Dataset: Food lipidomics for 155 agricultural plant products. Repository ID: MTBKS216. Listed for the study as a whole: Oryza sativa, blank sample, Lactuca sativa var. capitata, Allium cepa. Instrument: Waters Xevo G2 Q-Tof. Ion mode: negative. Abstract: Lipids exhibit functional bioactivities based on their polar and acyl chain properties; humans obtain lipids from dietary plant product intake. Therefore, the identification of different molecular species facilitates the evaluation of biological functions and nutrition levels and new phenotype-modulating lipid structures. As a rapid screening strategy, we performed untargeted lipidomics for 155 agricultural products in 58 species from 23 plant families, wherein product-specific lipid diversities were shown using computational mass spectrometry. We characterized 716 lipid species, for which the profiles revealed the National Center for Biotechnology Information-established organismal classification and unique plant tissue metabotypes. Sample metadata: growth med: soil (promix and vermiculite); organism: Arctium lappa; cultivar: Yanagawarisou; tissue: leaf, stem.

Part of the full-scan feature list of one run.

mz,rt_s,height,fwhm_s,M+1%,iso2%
545.495,599,2.4e2,3,-,-
106.040,599,2.9e2,1,-,-
123.057,600,2.1e2,6,-,-
322.716,600,5.4e2,2,-,-
197.806,600,2.7e2,2,-,-
136.050,600,2.4e2,2,-,-
127.051,600,1.5e2,2,-,-
144.881,600,3.7e2,2,-,-
107.022,600,2.9e2,2,-,-
754.429,601,1.8e2,3,-,-
142.882,601,2.9e2,1,-,-
791.422,601,2.4e2,3,-,-
670.451,601,2.7e2,2,-,-
125.037,601,2.4e2,1,-,-
758.469,601,2.4e2,2,-,-
100.930,601,1.6e2,4,-,-
937.541,602,4.0e2,2,-,-
100.935,602,3.8e2,5,-,-
137.010,602,2.6e2,1,-,-
320.718,602,2.6e2,2,-,-
123.052,602,2.6e2,3,-,-
144.884,602,3.0e2,2,-,-
939.535,602,2.7e2,1,-,-
148.050,602,1.9e2,3,-,-
938.531,602,1.8e2,1,-,-
673.471,603,4.2e2,4,-,-
694.452,603,4.2e2,4,-,-
699.490,603,2.2e2,8,-,-
697.485,604,5.4e2,3,-,-
123.056,604,4.7e2,1,-,-
146.965,604,1.9e2,1,-,-
324.709,604,1.8e2,2,-,-
937.530,604,3.7e2,1,-,-
197.806,604,2.2e2,5,-,-
142.885,604,2.1e2,2,-,-
793.437,604,1.8e2,4,-,-
795.443,604,1.6e2,3,-,-
125.037,604,1.6e2,2,-,-
124.052,605,2.4e2,3,-,-
199.808,605,1.7e2,2,-,-
144.883,605,2.5e2,2,-,-
134.032,605,2.5e2,2,-,-
756.454,605,2.3e2,2,-,-
734.463,605,1.6e2,2,-,-
142.881,606,4.0e2,2,-,-
951.511,606,2.4e2,2,-,-
691.430,606,4.0e2,1,-,-
106.040,606,2.4e2,2,-,-
670.452,606,2.0e2,4,-,-
134.038,607,1.8e2,3,-,-
937.528,607,4.2e2,2,-,-
952.509,607,3.2e2,2,-,-
729.413,607,2.4e2,1,-,-
182.838,607,1.8e2,5,-,-
756.440,608,2.3e2,2,-,-
121.042,608,2.2e2,1,-,-
100.932,608,2.9e2,1,-,-
485.283,608,2.5e2,1,-,-
322.710,608,2.9e2,3,-,-
137.036,608,2.2e2,2,-,-
127.051,608,2.1e2,5,-,-
224.895,608,1.5e2,1,-,-
672.465,609,4.8e2,1,43,-
144.882,609,2.8e2,6,-,-
199.808,609,1.7e2,1,-,-
123.054,609,3.1e2,3,-,-
158.972,609,4.2e2,2,-,-
1031.885,610,4.4e2,2,-,-
137.010,610,3.0e2,2,-,-
288.754,610,1.6e2,2,-,-
150.065,610,2.3e2,2,-,-
187.942,610,1.8e2,2,-,-
1030.874,611,4.8e2,6,-,-
669.448,611,5.5e2,2,-,-
731.439,611,1.7e2,2,-,-
322.717,611,4.9e2,4,-,-
938.535,611,2.5e2,5,-,-
952.492,611,2.2e2,2,-,-
673.479,612,2.6e2,2,-,-
769.418,612,2.0e2,3,-,-
691.443,612,2.8e2,2,-,-
121.039,612,2.3e2,2,-,-
146.877,612,3.1e2,2,-,-
124.051,612,2.2e2,6,-,-
1032.882,613,3.0e2,2,-,-
182.830,613,3.0e2,2,-,-
195.814,613,2.3e2,7,-,-
127.049,613,2.1e2,3,-,-
158.977,613,2.4e2,5,-,-
696.468,614,5.9e2,5,-,-
937.542,614,4.0e2,2,-,-
120.056,614,1.7e2,2,-,-
669.456,614,6.6e2,1,-,-
791.402,614,2.5e2,1,-,-
148.049,614,2.1e2,3,-,-
670.469,614,1.9e2,1,-,-
320.714,615,2.2e2,4,-,-
1030.854,615,2.6e2,1,-,-
199.810,615,1.6e2,3,-,-
144.880,616,4.8e2,1,-,-
734.450,616,3.0e2,2,-,-
952.512,616,1.5e2,2,-,-
951.497,616,1.7e2,2,-,-
146.967,617,2.3e2,2,-,-
693.449,617,6.1e2,2,69,-
134.038,617,1.6e2,2,-,-
756.438,617,2.1e2,2,-,-
106.042,617,2.1e2,4,-,-
673.486,617,2.1e2,3,-,-
100.936,617,2.2e2,1,-,-
139.006,618,2.5e2,1,-,-
791.422,618,1.7e2,1,-,-
696.472,618,4.3e2,1,-,-
938.546,618,3.4e2,1,-,-
937.534,618,2.9e2,2,-,-
134.033,618,1.7e2,1,-,-
485.284,618,2.6e2,2,-,-
758.471,618,2.4e2,1,-,-
130.041,618,1.9e2,1,-,-
952.525,618,1.5e2,2,-,-
694.445,619,2.6e2,3,-,-
691.430,619,2.0e2,4,-,-
137.009,619,1.9e2,2,-,-
158.979,619,3.5e2,2,-,-
150.069,619,1.7e2,2,-,-
182.837,619,1.6e2,5,-,-
697.473,619,5.1e2,2,-,-
221.839,619,1.7e2,2,-,-
110.036,619,1.6e2,1,-,-
696.461,620,3.7e2,2,-,-
1079.914,620,2.6e2,2,-,-
195.816,620,2.2e2,3,-,-
951.526,620,2.3e2,2,-,-
187.937,620,1.5e2,2,-,-
158.972,620,2.6e2,2,-,-
322.720,621,2.7e2,3,-,-
669.451,621,6.0e2,5,36,-
100.933,621,3.9e2,3,-,-
952.505,621,2.0e2,3,-,-
138.022,621,5.0e2,1,-,-
939.510,621,2.0e2,1,-,-
180.837,622,6.7e2,2,-,-
142.881,622,2.6e2,5,-,-
696.480,622,5.6e2,3,-,-
937.540,622,5.2e2,1,-,-
1490.044,622,1.7e2,3,-,-
953.510,622,1.5e2,2,-,-
1080.919,622,3.0e2,2,-,-
697.472,623,4.1e2,5,-,-
952.522,623,3.4e2,2,-,-
146.966,623,2.8e2,3,-,-
322.714,623,2.2e2,4,-,-
158.974,624,3.2e2,6,-,-
139.008,624,1.8e2,2,-,-
195.808,624,1.5e2,2,-,-
144.876,624,2.6e2,1,-,-
696.467,625,5.3e2,4,-,-
791.416,625,1.5e2,2,-,-
693.446,625,6.2e2,5,-,-
137.033,625,2.6e2,1,-,-
124.052,626,3.9e2,2,-,-
1079.908,626,3.2e2,5,-,-
485.288,626,1.6e2,3,-,-
182.834,627,1.6e2,2,-,-
698.473,627,1.5e2,2,-,-
199.806,627,1.5e2,1,-,-
106.039,627,3.9e2,1,-,-
231.926,627,2.0e2,1,-,-
669.446,628,5.4e2,2,49,-
672.468,628,4.9e2,3,-,-
322.713,628,3.6e2,2,-,-
123.055,628,2.8e2,2,-,-
791.427,628,1.9e2,1,-,-
691.430,628,1.9e2,2,-,-
139.009,628,1.6e2,1,-,-
138.018,628,3.4e2,1,-,-
100.933,628,3.1e2,4,-,-
951.510,628,2.4e2,4,-,-
195.813,628,1.8e2,3,-,-
696.471,629,5.2e2,12,-,-
142.883,629,2.9e2,4,-,-
127.049,629,1.8e2,3,-,-
694.447,629,3.0e2,1,-,-
938.531,629,3.3e2,4,-,-
133.041,629,1.7e2,1,-,-
673.472,630,4.0e2,3,-,-
124.054,630,2.1e2,2,-,-
1080.908,630,2.3e2,4,-,-
320.714,630,2.0e2,2,-,-
137.035,631,2.2e2,1,-,-
937.541,631,1.9e2,2,-,-
144.883,631,3.1e2,4,-,-
320.717,631,3.2e2,2,-,-
324.710,632,1.9e2,2,-,-
150.062,632,1.7e2,1,-,-
691.433,632,2.8e2,2,-,-
137.026,632,1.6e2,2,-,-
694.459,632,3.3e2,3,-,-
793.438,632,2.2e2,3,-,-
146.965,633,2.3e2,2,-,-
199.805,633,2.8e2,2,-,-
134.035,633,3.0e2,3,-,-
158.972,633,2.7e2,3,-,-
142.883,633,2.4e2,2,-,-
951.522,633,2.1e2,2,-,-
231.930,633,2.0e2,2,-,-
129.020,633,1.7e2,1,-,-
670.457,634,2.1e2,4,-,-
138.024,634,1.6e2,3,-,-
672.466,634,5.4e2,6,-,-
937.524,634,5.1e2,3,-,-
148.052,634,1.8e2,3,-,-
485.276,634,1.5e2,3,-,-
199.806,635,2.3e2,1,-,-
1019.925,635,1.5e2,1,-,-
100.935,635,3.2e2,4,-,-
545.497,635,1.6e2,4,-,-
106.044,636,1.7e2,3,-,-
107.026,637,2.0e2,2,-,-
112.999,637,1.7e2,2,-,-
672.455,637,5.5e2,2,-,-
195.808,637,2.4e2,7,-,-
127.051,637,1.9e2,3,-,-
142.884,637,1.6e2,2,-,-
124.051,637,1.5e2,4,-,-
755.415,637,1.6e2,2,-,-
937.518,637,3.4e2,2,-,-
673.482,637,3.0e2,1,-,-
320.720,638,2.3e2,3,-,-
136.053,638,1.9e2,2,-,-
322.710,638,2.7e2,2,-,-
699.486,638,1.7e2,3,-,-
137.006,638,1.6e2,1,-,-
112.987,638,1.6e2,3,-,-
697.485,638,4.8e2,2,-,-
130.039,638,1.6e2,1,-,-
669.456,638,4.7e2,3,-,-
758.466,638,3.5e2,2,-,-
485.281,639,3.0e2,3,-,-
197.811,639,2.4e2,5,-,-
377.279,639,3.8e2,1,-,-
324.721,639,1.6e2,3,-,-
100.932,639,4.0e2,2,-,-
670.450,639,2.4e2,3,-,-
769.434,639,2.2e2,1,-,-
694.470,640,3.4e2,2,-,-
791.414,640,3.8e2,2,-,-
694.445,640,2.2e2,2,-,-
286.758,640,2.2e2,3,-,-
669.438,640,4.3e2,2,-,-
100.935,640,2.8e2,2,-,-
697.469,641,6.5e2,3,-,-
107.028,641,1.9e2,2,-,-
221.845,641,1.9e2,2,-,-
148.055,641,3.2e2,2,-,-
693.440,641,6.1e2,2,-,-
199.806,641,1.6e2,2,-,-
672.460,642,4.3e2,2,-,-
144.881,642,2.6e2,3,-,-
123.058,642,2.5e2,2,-,-
320.714,642,3.8e2,6,-,-
121.039,642,2.2e2,2,-,-
100.932,642,3.8e2,2,-,-
142.885,642,3.1e2,2,-,-
938.534,642,2.2e2,3,-,-
430.630,642,1.6e2,2,-,-
139.008,643,2.1e2,3,-,-
158.974,643,2.0e2,4,-,-
123.055,643,4.2e2,1,-,-
137.008,643,2.6e2,2,-,-
691.434,644,2.0e2,3,-,-
127.053,644,1.7e2,2,-,-
951.502,644,1.6e2,4,-,-
937.530,644,2.9e2,4,-,-
694.456,644,5.9e2,1,-,-
127.047,644,2.3e2,2,-,-
197.807,644,2.6e2,3,-,-
699.494,644,2.5e2,4,-,-
780.457,644,2.3e2,2,-,-
245.954,645,2.0e2,2,-,-
939.532,645,1.8e2,1,-,-
106.046,645,2.6e2,1,-,-
694.445,645,2.7e2,2,-,-
107.026,645,1.9e2,1,-,-
756.437,646,2.9e2,2,-,-
694.459,646,3.2e2,2,-,-
322.712,647,3.8e2,3,-,-
195.813,647,3.3e2,1,-,-
139.005,647,1.7e2,4,-,-
100.934,647,3.4e2,2,-,-
691.430,647,2.6e2,1,-,-
106.040,647,2.2e2,3,-,-
734.460,648,2.3e2,2,-,-
669.447,648,4.9e2,6,-,-
197.807,648,2.4e2,3,-,-
195.808,648,1.7e2,1,-,-
781.455,648,3.0e2,2,-,-
320.721,648,2.0e2,2,-,-
142.883,649,2.3e2,2,-,-
698.485,649,2.7e2,3,-,-
758.460,649,2.0e2,2,-,-
672.464,649,3.7e2,2,-,-
100.934,650,3.3e2,3,-,-
769.438,650,2.4e2,2,-,-
121.039,650,1.7e2,2,-,-
485.281,650,3.5e2,2,-,-
197.805,650,2.6e2,2,-,-
672.473,651,3.6e2,3,-,-
791.409,651,1.9e2,3,-,-
758.452,651,1.8e2,2,-,-
697.474,652,4.0e2,8,-,-
124.051,652,2.0e2,5,-,-
195.811,652,1.8e2,1,-,-
938.531,652,3.2e2,3,-,-
952.522,652,1.7e2,2,-,-
694.443,652,4.2e2,3,-,-
322.712,653,4.4e2,2,-,-
699.482,653,2.4e2,2,-,-
100.930,653,2.1e2,2,-,-
754.438,653,2.8e2,2,-,-
150.068,653,1.7e2,3,-,-
123.056,653,2.5e2,3,-,-
219.842,653,2.0e2,2,-,-
694.454,654,4.2e2,4,-,-
127.053,654,2.2e2,1,-,-
670.454,654,1.8e2,3,-,-
116.026,654,1.5e2,2,-,-
693.457,655,6.6e2,2,-,-
698.475,655,3.6e2,3,-,-
142.880,655,3.1e2,2,-,-
195.813,655,2.9e2,2,-,-
158.975,656,3.9e2,1,-,-
144.881,656,3.6e2,3,-,-
137.036,656,2.2e2,6,-,-
197.812,656,3.3e2,1,-,-
137.005,656,3.3e2,1,-,-
106.039,658,3.5e2,2,-,-
694.444,658,4.7e2,3,-,-
144.879,659,2.4e2,1,-,-
182.838,659,1.9e2,2,-,-
669.450,659,4.7e2,6,-,-
952.500,659,3.4e2,1,-,-
691.434,659,3.1e2,2,-,-
699.484,660,2.5e2,1,-,-
110.040,660,1.9e2,5,-,-
672.470,660,5.6e2,7,-,-
756.451,660,2.3e2,3,-,-
187.942,660,1.7e2,3,-,-
697.475,660,3.0e2,3,-,-
158.978,660,2.9e2,3,-,-
320.713,661,4.4e2,2,-,-
123.056,661,6.0e2,1,-,-
144.880,661,3.7e2,2,-,-
937.514,661,3.5e2,2,78,52
127.053,661,1.8e2,2,-,-
100.937,661,4.1e2,2,-,-
142.878,661,2.4e2,2,-,-
148.052,661,2.5e2,1,-,-
120.059,662,1.7e2,1,-,-
169.874,662,1.7e2,3,-,-
100.932,662,3.0e2,5,-,-
144.885,662,2.6e2,3,-,-
221.844,662,1.5e2,1,-,-
320.720,663,3.2e2,1,-,-
158.974,663,3.0e2,3,-,-
793.430,663,2.1e2,4,-,-
691.426,663,2.1e2,2,-,-
734.454,663,1.7e2,1,-,-
197.806,663,2.5e2,3,-,-
112.999,663,1.7e2,2,-,-
127.049,663,1.6e2,1,-,-
698.495,663,1.7e2,1,-,-
697.479,664,3.3e2,4,-,-
951.527,664,2.2e2,2,-,-
692.425,664,1.5e2,2,-,-
109.039,664,6.9e2,1,-,-
694.464,664,3.5e2,1,-,-
320.714,664,2.4e2,1,-,-
691.440,664,2.4e2,3,-,-
100.936,665,3.3e2,2,-,-
137.035,665,2.8e2,2,-,-
142.884,665,2.2e2,4,-,-
485.282,665,2.9e2,1,-,-
696.470,666,5.9e2,3,-,-
669.453,666,4.7e2,3,-,-
182.838,666,2.7e2,2,-,-
146.964,666,1.9e2,3,-,-
754.439,666,1.5e2,3,-,-
123.055,667,3.3e2,3,-,-
124.051,667,2.8e2,2,-,-
100.932,667,2.8e2,5,-,-
938.547,667,3.9e2,1,34,-
137.009,668,2.2e2,1,-,-
109.039,668,6.5e2,3,-,-
157.930,668,1.7e2,1,-,-
197.813,668,1.7e2,3,-,-
144.882,668,4.7e2,3,-,-
670.448,668,2.1e2,2,-,-
139.050,668,1.7e2,2,-,-
324.715,668,3.0e2,2,-,-
